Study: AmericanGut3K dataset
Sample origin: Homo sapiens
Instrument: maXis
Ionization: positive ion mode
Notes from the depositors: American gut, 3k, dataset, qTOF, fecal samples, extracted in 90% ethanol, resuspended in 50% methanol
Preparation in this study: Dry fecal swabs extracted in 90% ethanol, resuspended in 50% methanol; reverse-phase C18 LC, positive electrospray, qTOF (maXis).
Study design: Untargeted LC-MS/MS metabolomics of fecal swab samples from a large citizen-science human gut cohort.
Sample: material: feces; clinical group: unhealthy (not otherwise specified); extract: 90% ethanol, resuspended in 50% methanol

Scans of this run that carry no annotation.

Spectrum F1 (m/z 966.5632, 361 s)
                 mz  Relative intensity
=======================================
           133.0862                   3
           155.0704                   4
           865.6312                   5
           869.5826                 100
           870.5859                  39
           871.5809                  13
           891.6267                   4

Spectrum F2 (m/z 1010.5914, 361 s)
                 mz  Relative intensity
=======================================
           133.0895                   4
           155.0732                   5
           895.6011                   3
           908.6705                   3
           909.6579                  10
           910.6689                   4
           913.6088                 100
           914.6139                  51
           915.6115                   9
           916.6331                   5

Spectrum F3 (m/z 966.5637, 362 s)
                 mz  Relative intensity
=======================================
           133.0868                   3
           155.0692                   3
           177.1102                   3
           865.6285                   4
           869.5796                 100
           870.5809                  41
           871.5840                  17
           949.5253                   3

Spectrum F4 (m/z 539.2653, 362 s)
                 mz  Relative intensity
=======================================
            89.0593                   5
           133.0874                   5
           439.2491                   6
           451.2146                   5
           452.2160                   4
           479.3293                   4
           479.8311                   3
           487.8307                   5
           488.3406                   4
           490.3137                  25
           490.8139                  17
           491.3131                   6
           537.2635                   9
           539.2664                 100

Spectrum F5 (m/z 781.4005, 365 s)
                 mz  Relative intensity
=======================================
            89.0606                  25
           133.0883                  18
           421.2784                  21
           481.2905                  16
           541.3104                  25
           663.3405                  21
           701.3807                  17
           721.3693                  29
           723.3583                  32
           724.3568                  16
           778.4249                  24
           779.3931                  33
           779.4194                  34
           781.4003                 100

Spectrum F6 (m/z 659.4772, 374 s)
                 mz  Relative intensity
=======================================
            89.0597                   9
           133.0858                  11
           177.1125                   5
           227.2007                 100
           228.2046                  15
           641.4450                   8
           659.4780                  14

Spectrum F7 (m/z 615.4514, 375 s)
                 mz  Relative intensity
=======================================
            89.0598                   8
           133.0858                   8
           177.1125                   4
           227.2011                 100
           228.2048                  15
           597.4219                  11
           598.4252                   4
           615.4521                  13

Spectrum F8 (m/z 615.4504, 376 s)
                 mz  Relative intensity
=======================================
            89.0595                   7
           133.0859                   7
           177.1124                   4
           227.2010                 100
           228.2047                  16
           597.4214                  13
           598.4245                   4
           615.4500                  15

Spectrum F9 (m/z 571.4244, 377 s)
                 mz  Relative intensity
=======================================
            89.0597                   5
           133.0861                   6
           227.2009                 100
           228.2045                  15
           553.3950                  12
           554.3993                   5
           571.4253                   8

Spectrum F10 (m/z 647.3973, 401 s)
                 mz  Relative intensity
=======================================
            80.0544                   3
           121.0973                   3
           133.0886                   7
           175.1475                   3
           227.1999                   7
           345.2789                   5
           569.3299                   4
           627.7016                   3
           644.1535                   3
           644.3973                   4
           644.4659                   6
           645.3737                   5
           645.4159                  16
           647.3984                 100

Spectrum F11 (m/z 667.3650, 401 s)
                 mz  Relative intensity
=======================================
           227.2030                  19
           307.2692                   5
           427.2823                   5
           487.3027                  11
           488.3071                   6
           545.3478                   5
           547.3246                  12
           548.3393                   6
           605.3638                   6
           607.3498                  17
           608.3506                   6
           664.3782                   7
           665.3823                  17
           667.3654                 100

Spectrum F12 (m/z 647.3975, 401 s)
                 mz  Relative intensity
=======================================
           133.0845                   5
           133.1038                   3
           163.1490                   4
           177.1144                   4
           227.2032                   4
           228.1988                   6
           283.2598                   4
           285.2580                   5
           325.2783                   4
           465.3173                   4
           569.3444                   3
           645.3735                   6
           645.4245                  15
           647.3973                 100

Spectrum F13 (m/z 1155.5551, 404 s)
                 mz  Relative intensity
=======================================
           217.1595                   8
           221.1346                   9
           735.4055                   9
           973.5004                  10
           975.5111                  11
          1035.5149                  15
          1036.5061                  10
          1095.5385                  10
          1095.5924                  12
          1096.5306                  14
          1151.6134                  10
          1152.5742                  10
          1153.5797                  50
          1155.5588                 100

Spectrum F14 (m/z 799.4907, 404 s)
                 mz  Relative intensity
=======================================
           107.0863                  66
           121.0996                  73
           201.1273                  58
           211.1486                  58
           245.1437                  61
           291.2360                  78
           321.2385                  60
           657.3557                  72
           739.4415                  61
           795.5408                  82
           796.5079                  94
           797.4534                 100
           797.5037                  76
           797.5430                  68

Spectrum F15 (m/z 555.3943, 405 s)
                 mz  Relative intensity
=======================================
            83.0863                   4
           133.0856                   4
           149.1337                   5
           227.2012                 100
           228.2036                  13
           255.2287                  11
           261.1306                   3
           279.1641                   4
           492.2967                   3
           493.2633                   6
           537.3619                   3
           552.2715                   4
           553.3054                  16
           555.3900                  18

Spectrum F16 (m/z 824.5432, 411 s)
                 mz  Relative intensity
=======================================
            89.0594                   2
           255.2343                   5
           256.2331                   3
           257.2355                   2
           583.3264                   2
           595.3262                   2
           820.5956                   2
           824.5453                 100

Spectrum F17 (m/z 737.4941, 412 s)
                 mz  Relative intensity
=======================================
           735.4875                 100
           737.4938                  11

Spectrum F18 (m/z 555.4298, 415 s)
                 mz  Relative intensity
=======================================
            89.0595                   3
           255.2320                 100
           256.2356                  14
           537.3998                  17
           538.4030                   5
           555.4308                   5

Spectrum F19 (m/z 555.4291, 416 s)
                 mz  Relative intensity
=======================================
           255.2322                 100
           256.2347                  21
           537.4003                  15
           538.4042                   6
           555.4296                   6

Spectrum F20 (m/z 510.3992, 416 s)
                 mz  Relative intensity
=======================================
           142.0267                  18
           255.2321                 100
           256.2370                  21
           369.3486                   4
           493.3770                  15
           494.3809                   4
           510.4001                   5

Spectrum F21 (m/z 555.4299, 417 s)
                 mz  Relative intensity
=======================================
            89.0598                   3
           255.2325                 100
           256.2355                  17
           537.3996                  16
           538.4043                   4
           555.4301                   6

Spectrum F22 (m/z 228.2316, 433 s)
                 mz  Relative intensity
=======================================
            81.0715                  12
           108.0407                  12
           156.0471                  10
           210.2220                   5
           213.1123                   7
           228.2337                 100

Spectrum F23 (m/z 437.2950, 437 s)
                 mz  Relative intensity
=======================================
            98.9851                 100
           115.0764                  19
           135.1088                  17
           165.1759                  19
           175.1338                  17
           205.1993                  19
           260.2290                  18
           261.1848                  18
           269.1422                  17
           271.0788                  24
           317.2429                  26
           377.2666                  94
           435.3043                  23
           435.3690                  36

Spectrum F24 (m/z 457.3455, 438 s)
                 mz  Relative intensity
=======================================
           133.0891                   3
           133.1028                   3
           149.1322                   3
           163.1399                   3
           177.1130                   5
           195.1632                   3
           205.1180                   2
           282.1939                   4
           311.2398                   3
           337.2734                   3
           413.3484                   3
           453.8554                   3
           455.3358                   4
           457.3476                 100

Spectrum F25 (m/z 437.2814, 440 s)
                 mz  Relative intensity
=======================================
            98.9845                  23
           100.9876                   6
           111.1176                   5
           151.1478                   4
           191.9765                   7
           239.1481                   7
           251.1853                   4
           315.0454                   4
           377.2639                  18
           378.2719                   9
           379.2935                   5
           379.3284                   5
           435.3075                  21
           437.2845                 100

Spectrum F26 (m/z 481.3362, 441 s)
                 mz  Relative intensity
=======================================
            89.0616                  14
            95.0857                   3
           124.0851                   7
           131.0662                   5
           133.0848                  20
           155.1004                   5
           155.1828                   3
           177.1139                  14
           221.1416                   7
           283.2628                 100
           284.2693                  25
           285.2626                   3
           478.3221                   3
           479.3298                  11

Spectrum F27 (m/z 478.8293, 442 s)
                 mz  Relative intensity
=======================================
            89.0584                  10
            90.0621                   4
           133.0850                  16
           166.0923                   4
           177.1133                  21
           188.1026                   4
           189.1260                   4
           239.2416                  13
           283.2636                 100
           284.2670                   7
           285.2784                   5
           427.2598                   4
           439.9778                   4
           471.2918                   4

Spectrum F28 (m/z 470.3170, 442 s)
                 mz  Relative intensity
=======================================
            89.0580                   8
           123.1256                   9
           177.0918                   6
           239.2421                  17
           282.1677                   9
           283.2645                 100
           284.2714                  27
           307.2183                   7
           329.1852                   6
           367.7984                   8
           377.2087                  10
           405.3210                   7
           467.3269                   6
           470.3103                  12

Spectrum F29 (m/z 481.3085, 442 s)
                 mz  Relative intensity
=======================================
            85.1032                   3
            89.0586                   6
           133.0851                  16
           177.1122                   6
           188.1057                   2
           221.1410                   2
           283.1789                   2
           283.2628                  53
           284.2657                  11
           285.2605                   2
           351.2011                   3
           470.3140                   2
           479.3421                   4
           481.3069                 100

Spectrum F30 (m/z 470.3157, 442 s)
                 mz  Relative intensity
=======================================
            85.1028                   6
            89.0614                   6
           109.1009                  10
           133.0873                   8
           141.1723                   6
           144.0751                   6
           177.1217                  10
           188.0851                   6
           239.2400                  16
           283.2630                 100
           284.2651                  17
           285.2714                  11
           397.2580                   8
           470.3180                  14

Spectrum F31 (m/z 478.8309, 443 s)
                 mz  Relative intensity
=======================================
            89.0596                  13
           133.0891                  11
           134.0939                   5
           175.0930                   8
           177.1118                   5
           232.1272                   5
           239.2375                   6
           283.2630                 100
           284.2725                  12
           285.2687                   5
           351.2199                   4
           360.7470                   5
           470.3149                   9
           476.3062                   5

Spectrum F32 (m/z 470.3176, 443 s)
                 mz  Relative intensity
=======================================
            83.0838                  15
            87.1075                  11
            89.0584                  18
            95.0721                   8
            95.0844                  15
           105.0547                  10
           111.0477                  10
           118.0589                  10
           133.0848                  26
           183.1075                  11
           239.2413                  14
           283.2617                 100
           284.2679                  54
           391.2845                   8

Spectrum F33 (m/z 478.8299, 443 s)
                 mz  Relative intensity
=======================================
            87.0460                   5
            89.0580                  16
            96.0852                   5
           124.0857                   6
           177.1130                   8
           189.1303                   8
           239.2342                   6
           255.2311                  14
           283.2620                 100
           284.2654                   9
           351.2096                   8
           377.2098                   8
           458.5195                   6
           477.3169                   7

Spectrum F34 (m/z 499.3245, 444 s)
                 mz  Relative intensity
=======================================
            95.0833                   4
           135.1151                   3
           177.1183                   3
           217.1755                   2
           218.1241                   3
           227.1642                   3
           261.2568                   8
           283.2623                  25
           363.7215                   3
           435.3779                   3
           496.2179                   3
           496.4382                   3
           497.3488                   6
           499.3252                 100

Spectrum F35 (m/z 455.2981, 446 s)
                 mz  Relative intensity
=======================================
            95.0863                   8
            98.9810                  16
           109.0981                   9
           149.1335                  10
           160.1194                  12
           175.1484                   8
           217.1889                   9
           245.1557                   9
           252.8638                   8
           274.1850                   9
           283.2632                  10
           341.2479                   8
           351.2209                   9
           455.3011                 100

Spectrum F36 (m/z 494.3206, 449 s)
                 mz  Relative intensity
=======================================
            89.0608                  38
            98.9839                  16
           107.0829                  10
           133.0854                  17
           177.1166                  21
           199.1273                  18
           255.2345                  21
           283.2616                 100
           284.2708                  31
           285.2730                   9
           309.2782                  25
           311.2104                  10
           366.2111                  10
           375.2840                  15

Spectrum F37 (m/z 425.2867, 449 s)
                 mz  Relative intensity
=======================================
           155.1430                   6
           165.0918                   6
           177.0907                   7
           189.0986                   9
           205.1229                   7
           259.1965                   7
           320.2531                  10
           341.2544                  11
           387.8204                   9
           402.7555                   9
           405.3268                  11
           409.2908                  13
           410.3434                   6
           425.2849                 100

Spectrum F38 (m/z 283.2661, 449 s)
                 mz  Relative intensity
=======================================
            81.0699                   5
            85.1002                   7
           137.1312                   6
           157.1202                   4
           186.0829                   4
           204.8921                   5
           283.2645                 100

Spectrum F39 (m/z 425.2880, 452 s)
                 mz  Relative intensity
=======================================
            89.0552                   4
           117.0905                   3
           157.1017                   5
           165.0892                   7
           257.0787                   4
           257.1813                   3
           261.0568                   5
           291.2343                   5
           367.2852                   6
           423.2449                   4
           423.2948                   4
           425.2904                 100

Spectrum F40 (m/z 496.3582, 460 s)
                 mz  Relative intensity
=======================================
            80.0529                   3
            89.0594                  13
            99.0801                   3
           122.9805                   3
           135.1117                   3
           175.1340                   6
           177.1132                  12
           255.2252                   3
           283.2637                 100
           284.2681                  21
           373.7202                   4
           435.3161                   5
           485.3376                   3
           494.5616                   4

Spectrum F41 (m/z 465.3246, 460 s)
                 mz  Relative intensity
=======================================
            83.0845                   6
            95.0824                   6
           165.0980                   5
           167.0925                   5
           169.1962                   5
           176.2244                   6
           337.1589                   5
           345.2844                   6
           351.2145                   8
           385.2892                   5
           405.2986                  17
           406.2942                   5
           463.3129                   7
           465.3193                 100

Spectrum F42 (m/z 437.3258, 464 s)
                 mz  Relative intensity
=======================================
            98.9841                  32
            99.0667                   3
           107.0876                   3
           109.1009                   5
           110.9281                   4
           177.1604                   4
           205.1778                   4
           235.2503                   6
           378.2880                   3
           393.3695                   4
           404.0607                   4
           417.3840                   5
           435.3057                   8
           437.3227                 100

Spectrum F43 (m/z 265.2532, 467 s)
                 mz  Relative intensity
=======================================
            83.0853                  12
            84.0803                  12
            97.1000                  20
           107.0866                   8
           135.1180                  19
           137.1313                  10
           163.1439                  10
           174.1430                   6
           181.1557                   9
           197.1916                   7
           219.1734                   8
           247.2451                  17
           248.2462                   7
           265.2527                 100

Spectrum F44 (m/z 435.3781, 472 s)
                 mz  Relative intensity
=======================================
            98.9226                   5
            98.9844                 100
           180.9799                   6
           191.1101                  13
           196.1737                   6
           197.0090                   6
           213.0031                   5
           228.2434                   8
           229.0021                   6
           231.1132                   7
           267.1819                   7
           410.7245                   7
           419.3625                   6
           433.2934                   7

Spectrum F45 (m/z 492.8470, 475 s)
                 mz  Relative intensity
=======================================
            83.0841                   8
            89.0594                  33
            98.9840                   7
           133.0836                  27
           142.0976                   7
           155.0984                   6
           177.1111                   9
           228.1954                   6
           267.2736                   8
           283.1699                   7
           283.2609                   7
           311.2927                 100
           312.2965                  17
           313.2998                   8

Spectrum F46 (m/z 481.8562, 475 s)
                 mz  Relative intensity
=======================================
            89.0604                  35
            95.0822                  10
           135.1203                  22
           157.1253                   9
           166.0901                  11
           228.2033                  10
           239.1398                   8
           311.2964                 100
           312.2984                  38
           315.1769                   8
           363.3172                   8
           446.7348                  13
           480.2480                   8
           480.3077                  10

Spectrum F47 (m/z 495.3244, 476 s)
                 mz  Relative intensity
=======================================
            87.0449                   3
            89.0597                  16
           131.0655                   3
           133.0876                  18
           177.1124                  10
           221.1449                   5
           303.3756                   3
           309.1930                   3
           311.2951                  80
           312.2991                  15
           313.3029                   3
           315.3007                   3
           493.3481                   7
           495.3246                 100

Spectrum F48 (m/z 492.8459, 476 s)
                 mz  Relative intensity
=======================================
            89.0608                   5
            98.9854                   5
           133.0844                  17
           160.0736                   5
           164.1003                   4
           177.1127                  14
           178.1250                   4
           187.0950                   5
           199.1646                   5
           267.2721                   6
           311.2941                 100
           312.2950                  13
           313.2965                   5
           433.3212                   4

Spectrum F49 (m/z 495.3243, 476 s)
                 mz  Relative intensity
=======================================
            87.0279                   2
            89.0589                  15
           133.0846                  11
           155.0086                   2
           177.1134                   4
           199.1628                   2
           239.1393                   3
           265.1722                   3
           311.2961                  49
           312.2982                  11
           484.3383                   2
           492.8486                   2
           493.3470                   5
           495.3235                 100

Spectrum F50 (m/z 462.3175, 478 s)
                 mz  Relative intensity
=======================================
            81.0686                  10
            95.0836                  13
            99.0768                  11
           177.1129                  11
           179.1183                  13
           183.2139                  14
           260.2199                  12
           263.2740                  17
           267.2701                  21
           311.2953                 100
           311.9076                  11
           312.3022                  15
           405.2893                  10
           405.3302                  14

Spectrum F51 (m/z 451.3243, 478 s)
                 mz  Relative intensity
=======================================
            85.0625                  11
            87.0359                  12
            89.0606                  53
            98.9834                  31
           133.0870                  30
           137.0619                  10
           177.1117                  40
           183.1791                  11
           227.2021                  11
           256.2306                  10
           311.2928                 100
           312.2607                  10
           312.3072                  17
           313.3027                  10

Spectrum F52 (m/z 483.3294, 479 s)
                 mz  Relative intensity
=======================================
            79.0553                   2
            81.0320                   3
           115.1112                   4
           133.0837                   5
           196.1295                   3
           203.0357                   5
           205.1920                   3
           249.1877                   3
           311.2945                  13
           323.1832                   3
           480.3421                   2
           481.2588                   4
           481.3575                  10
           483.3322                 100

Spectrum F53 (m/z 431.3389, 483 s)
                 mz  Relative intensity
=======================================
            98.9846                   8
           111.1181                   9
           119.0856                   4
           120.0677                   5
           120.0812                  10
           166.0837                  12
           167.0893                   6
           242.1933                   5
           311.2925                 100
           312.3001                  17
           353.2788                   5
           355.2446                   5
           383.0041                   6
           429.3378                  23

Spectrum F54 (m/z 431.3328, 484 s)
                 mz  Relative intensity
=======================================
            85.0694                   8
            95.0842                   7
            98.9836                  18
           120.0758                  10
           131.0440                   8
           164.9851                   7
           165.0906                  25
           166.0908                  22
           227.1857                   7
           283.2704                   9
           311.1422                   7
           311.2943                 100
           312.2977                  25
           429.3361                  13

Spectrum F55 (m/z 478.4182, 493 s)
                 mz  Relative intensity
=======================================
           195.1242                   5
           311.2945                 100
           312.2996                  20
           417.3622                   4
           461.3835                  10
           462.3915                   5

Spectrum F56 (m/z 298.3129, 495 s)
                 mz  Relative intensity
=======================================
           117.0917                   3
           133.0885                   4
           177.1129                   3
           236.2342                   3
           253.2605                   3
           263.2369                   4
           266.1376                   3
           268.8622                   4
           271.2816                   3
           279.2333                   5
           283.0224                   5
           296.2307                   2
           298.3130                 100

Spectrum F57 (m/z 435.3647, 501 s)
                 mz  Relative intensity
=======================================
            98.9844                 100
           116.9931                  16
           119.0839                   5
           191.1293                   4
           194.9946                   5
           197.0132                   4
           199.0015                   4
           213.0045                   5
           229.0016                   6
           247.0102                   3
           257.1983                   4
           267.1747                   8
           433.2975                  14

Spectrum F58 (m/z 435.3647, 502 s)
                 mz  Relative intensity
=======================================
            80.9742                   5
            98.9840                 100
           116.9967                  17
           157.1183                   5
           188.9801                   7
           199.9917                   5
           208.1264                   7
           210.9951                   5
           211.9892                   5
           257.1920                   8
           283.1104                   7
           303.1430                   5
           393.2906                   9
           433.2951                  14

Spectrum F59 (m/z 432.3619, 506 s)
                 mz  Relative intensity
=======================================
            98.9848                 100
           143.1066                   7
           163.1078                   5
           164.0895                   6
           165.0889                  13
           179.0004                   5
           191.1053                  25
           192.1220                   6
           202.0988                  11
           203.1126                   6
           210.9907                   6
           230.9543                   5
           231.0092                   5
           432.3582                  23

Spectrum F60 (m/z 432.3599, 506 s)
                 mz  Relative intensity
=======================================
            98.9842                 100
           119.0854                  12
           135.0861                  12
           165.0902                  22
           176.0830                  10
           191.1062                  24
           194.0860                   9
           213.0019                   8
           230.0128                  12
           283.0830                  10
           340.7661                  11
           415.3600                  22
           430.2876                  11
           432.3561                  18

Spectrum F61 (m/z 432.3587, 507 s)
                 mz  Relative intensity
=======================================
            98.9836                 100
           111.0462                   7
           116.9946                  17
           164.0853                  17
           165.0859                   7
           189.0941                  13
           191.1065                  22
           196.9796                   7
           198.0128                   9
           215.0264                   7
           267.1630                   9
           389.1238                   7
           429.3680                   9
           432.3574                  31

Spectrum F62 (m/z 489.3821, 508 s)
                 mz  Relative intensity
=======================================
           111.0818                   8
           119.0578                   8
           125.0988                   8
           163.9439                   7
           195.1273                   6
           233.1628                   8
           290.9955                   6
           293.2873                   8
           311.2961                 100
           312.3026                  35
           314.2804                   7
           325.3034                   6
           429.3444                   7
           487.3757                  15

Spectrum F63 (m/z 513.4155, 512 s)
                 mz  Relative intensity
=======================================
           117.0907                   1
           142.0259                   2
           175.1375                   1
           510.4073                   1
           511.3599                  26
           513.4133                 100

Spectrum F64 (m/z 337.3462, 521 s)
                 mz  Relative intensity
=======================================
            81.0710                   9
            83.0861                  15
            85.1001                  17
            93.0708                   9
            97.1003                  13
           111.1133                   8
           129.1273                   8
           161.1109                  10
           209.1988                  10
           267.2721                   8
           269.2382                   8
           283.1938                  11
           308.9036                  11
           337.3446                 100

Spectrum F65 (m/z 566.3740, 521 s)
                 mz  Relative intensity
=======================================
           157.1289                   9
           175.1367                   9
           226.0792                   8
           227.2013                  24
           228.2035                   8
           280.2126                   7
           281.2993                   8
           282.2848                  40
           283.2644                  10
           310.3086                  22
           311.3199                  13
           563.3730                  11
           564.3263                  11
           566.3715                 100

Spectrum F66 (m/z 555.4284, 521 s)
                 mz  Relative intensity
=======================================
           133.0851                   6
           225.0389                   4
           227.2028                   5
           249.2090                   6
           299.2536                   4
           327.1998                   4
           387.3144                   4
           397.2842                   5
           504.3679                   4
           519.0729                   5
           535.5092                   4
           553.3473                   7
           553.4227                   4
           555.4224                 100

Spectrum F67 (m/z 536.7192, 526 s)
                 mz  Relative intensity
=======================================
            86.9936                  10
            87.0420                  13
            95.0875                  14
           117.0933                  31
           142.0249                  15
           175.1352                  23
           186.1261                  18
           255.2330                   8
           281.2971                  16
           282.2779                 100
           299.2998                  10
           302.1986                   9
           349.1904                  12
           363.1714                   9

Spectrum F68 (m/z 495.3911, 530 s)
                 mz  Relative intensity
=======================================
            83.0844                   4
            98.9847                 100
           116.9948                   5
           123.0479                   3
           161.8809                   4
           195.1269                   9
           267.1695                  11
           291.3123                   3
           435.3615                  21
           436.3651                   6
           437.3729                   3
           447.4127                   4
           457.3539                   4
           493.3872                   4

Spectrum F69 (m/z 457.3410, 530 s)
                 mz  Relative intensity
=======================================
           121.0995                   9
           123.1176                   7
           185.0223                   8
           187.1460                   8
           219.1364                   7
           220.1443                   7
           287.2357                   9
           289.1480                   7
           291.1141                   8
           389.2856                   6
           408.2867                   7
           412.3105                   6
           421.1715                  10
           457.3459                 100

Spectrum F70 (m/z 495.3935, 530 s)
                 mz  Relative intensity
=======================================
            87.0443                  13
            98.9844                 100
           109.1006                   5
           116.9957                   4
           157.1299                   4
           267.1721                  18
           311.2350                   4
           323.3029                   3
           435.3643                  14
           436.3530                   7
           457.3498                   3
           458.3399                   3
           475.3914                   4
           493.5603                   4

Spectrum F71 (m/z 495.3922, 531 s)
                 mz  Relative intensity
=======================================
            98.9846                 100
           116.9942                  10
           127.1516                   8
           133.0852                   3
           203.0423                   3
           243.2925                   3
           267.1717                  43
           407.3437                   4
           412.0605                   4
           435.3564                  30
           436.3710                   9
           457.3480                  12
           493.3377                   4
           493.5372                   5

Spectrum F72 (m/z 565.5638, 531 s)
                 mz  Relative intensity
=======================================
           132.0988                  11
           143.0536                  11
           281.2946                  16
           282.2768                 100
           299.3036                  16
           302.2125                  11
           309.3258                  22
           310.3101                  48
           327.3419                  22
           562.3340                  18
           562.3980                  13
           563.3260                  15
           563.3867                  33
           565.5721                  53

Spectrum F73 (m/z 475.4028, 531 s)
                 mz  Relative intensity
=======================================
            98.9842                 100
           116.9948                   4
           267.1710                  12
           268.1740                   4
           309.1062                   3
           365.1780                   4
           435.3572                  12
           436.3579                   3
           473.2744                   4
           473.3086                   6

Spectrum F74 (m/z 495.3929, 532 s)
                 mz  Relative intensity
=======================================
            87.0430                   3
            98.9838                 100
            99.9702                   4
           116.9938                  11
           145.0853                   4
           267.1728                  21
           268.1699                   4
           284.1756                   3
           285.1633                   3
           359.3635                   3
           435.3166                   3
           435.3552                  24
           436.3615                   7
           457.3373                   3

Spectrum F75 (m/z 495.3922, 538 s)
                 mz  Relative intensity
=======================================
            87.0441                   5
            98.9564                   5
            98.9840                 100
           116.9942                   4
           167.1384                   4
           267.1712                  20
           268.1738                   5
           377.1767                   3
           435.3643                  19
           436.3625                   7
           438.3626                   4

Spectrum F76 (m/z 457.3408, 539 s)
                 mz  Relative intensity
=======================================
           138.1293                  10
           145.1034                   8
           188.1120                   7
           202.0827                  11
           213.1122                   7
           257.1831                   6
           275.2010                  27
           276.2099                   8
           321.1252                  10
           404.0024                   7
           415.2190                   5
           420.2545                  10
           455.3329                  19
           457.3473                 100

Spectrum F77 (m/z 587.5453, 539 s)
                 mz  Relative intensity
=======================================
            95.0863                   6
           161.1155                   6
           204.1556                  13
           227.1992                   9
           250.2507                   6
           255.2289                   6
           269.2639                   6
           278.2818                   9
           342.2979                   6
           374.2758                   6
           558.0034                   8
           584.5732                   6
           585.4774                   6
           587.5489                 100

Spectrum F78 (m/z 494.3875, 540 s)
                 mz  Relative intensity
=======================================
            80.9747                   3
            89.0603                   4
            98.9837                 100
           116.9936                  10
           151.1093                   3
           267.1737                  12
           268.1728                   4
           285.1783                   3
           435.3614                  20
           436.3606                   7

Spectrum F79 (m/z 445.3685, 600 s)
                 mz  Relative intensity
=======================================
           118.0863                   9
           121.9659                   9
           123.9647                   8
           124.0868                 100
           144.9813                  19
           217.1053                   9
           242.2837                  56
           243.2876                  15
           247.1667                  19
           261.1308                  11
           305.1589                   9
           329.1564                  12
           435.3581                  53
           436.3620                  11

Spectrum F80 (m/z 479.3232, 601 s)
                 mz  Relative intensity
=======================================
            89.0579                   5
            98.9850                  12
           124.9373                   9
           135.8713                   4
           173.0193                   4
           199.0205                   4
           267.1699                   5
           268.1787                   4
           284.0252                   5
           311.1335                  14
           437.3567                   5
           477.3307                   5
           477.4168                   5
           479.3222                 100

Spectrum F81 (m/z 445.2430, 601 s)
                 mz  Relative intensity
=======================================
            89.0599                   8
            97.0939                   6
           132.1002                   5
           132.9636                   5
           164.1529                   9
           225.0386                   4
           228.0764                   5
           273.1800                   5
           283.1767                   5
           296.1922                   5
           341.1996                   5
           430.2264                   5
           443.3014                  20
           445.2418                 100

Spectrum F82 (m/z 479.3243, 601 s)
                 mz  Relative intensity
=======================================
            87.0455                   3
            98.9830                  24
           124.9369                   3
           149.1319                   3
           167.0278                   4
           269.9275                   3
           283.1440                   3
           294.9430                   3
           311.1358                   6
           405.2588                   3
           465.5240                   5
           477.2954                   5
           477.4156                   3
           479.3232                 100

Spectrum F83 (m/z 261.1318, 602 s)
                 mz  Relative intensity
=======================================
            90.9789                   7
           126.0718                   5
           165.0885                   5
           171.8525                   7
           193.0422                  10
           198.7814                   6
           228.8970                   7
           261.1317                 100

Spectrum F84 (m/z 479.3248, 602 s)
                 mz  Relative intensity
=======================================
            92.0674                   3
            98.9853                  19
            99.1181                   4
           124.0045                   3
           124.9303                   6
           135.1179                   3
           142.9485                   3
           145.0649                   3
           241.1228                   3
           267.1777                   3
           310.3131                   3
           361.2418                   4
           396.9832                   3
           479.3222                 100

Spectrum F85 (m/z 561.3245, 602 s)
                 mz  Relative intensity
=======================================
            98.9850                   6
           124.1187                   7
           176.0663                   5
           230.9856                   5
           282.2791                  11
           326.8773                   5
           423.2366                   5
           443.2396                   8
           469.3513                   6
           515.3182                  11
           559.1851                   7
           559.3819                  91
           559.5200                  37
           561.3285                 100

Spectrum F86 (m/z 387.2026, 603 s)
                 mz  Relative intensity
=======================================
           175.0949                   3
           177.1128                   7
           212.1077                   4
           226.1095                   5
           245.9959                   4
           313.1944                   4
           320.8586                   4
           341.1904                   5
           342.9975                   3
           371.2342                   5
           385.2170                   4
           385.2623                  20
           385.2931                  13
           387.1978                 100

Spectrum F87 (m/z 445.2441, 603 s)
                 mz  Relative intensity
=======================================
           139.0719                   3
           161.0691                   3
           163.0750                   6
           218.2221                   5
           283.1534                   3
           329.1554                   5
           329.2633                   4
           341.1985                   6
           370.1537                   4
           399.2320                   4
           442.3195                   4
           442.9169                   5
           443.3073                  31
           445.2420                 100

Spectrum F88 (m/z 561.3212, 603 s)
                 mz  Relative intensity
=======================================
           124.0897                   4
           186.0493                   5
           221.1465                   5
           319.8137                   4
           375.2040                   6
           432.2952                   4
           478.4834                   5
           480.3214                   4
           505.3340                   4
           515.3275                   7
           559.3793                  73
           559.5164                  38
           559.8019                   5
           561.3244                 100

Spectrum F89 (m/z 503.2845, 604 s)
                 mz  Relative intensity
=======================================
            90.9795                   4
           168.0775                   4
           233.1767                   4
           277.0061                   4
           311.0793                   4
           400.2472                   4
           402.2923                   5
           419.2050                   8
           438.2507                   5
           443.3380                   5
           457.2749                  12
           495.7647                   4
           501.3341                  13
           503.2847                 100

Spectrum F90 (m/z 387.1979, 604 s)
                 mz  Relative intensity
=======================================
           218.9167                   4
           243.1314                  10
           270.9726                   8
           283.1604                   6
           290.9539                   4
           321.1478                   5
           339.3387                   6
           341.0295                   7
           341.1929                   8
           343.2177                   8
           385.1664                   6
           385.2056                   6
           385.2560                  43
           387.1985                 100

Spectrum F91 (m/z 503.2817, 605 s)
                 mz  Relative intensity
=======================================
           113.1370                   4
           117.0901                   5
           125.0718                   7
           131.0820                   4
           209.9861                   6
           300.8163                   3
           371.1542                   4
           411.2687                   6
           437.1878                   3
           457.2752                  23
           458.2754                   7
           500.3985                   4
           501.3430                  28
           503.2871                 100
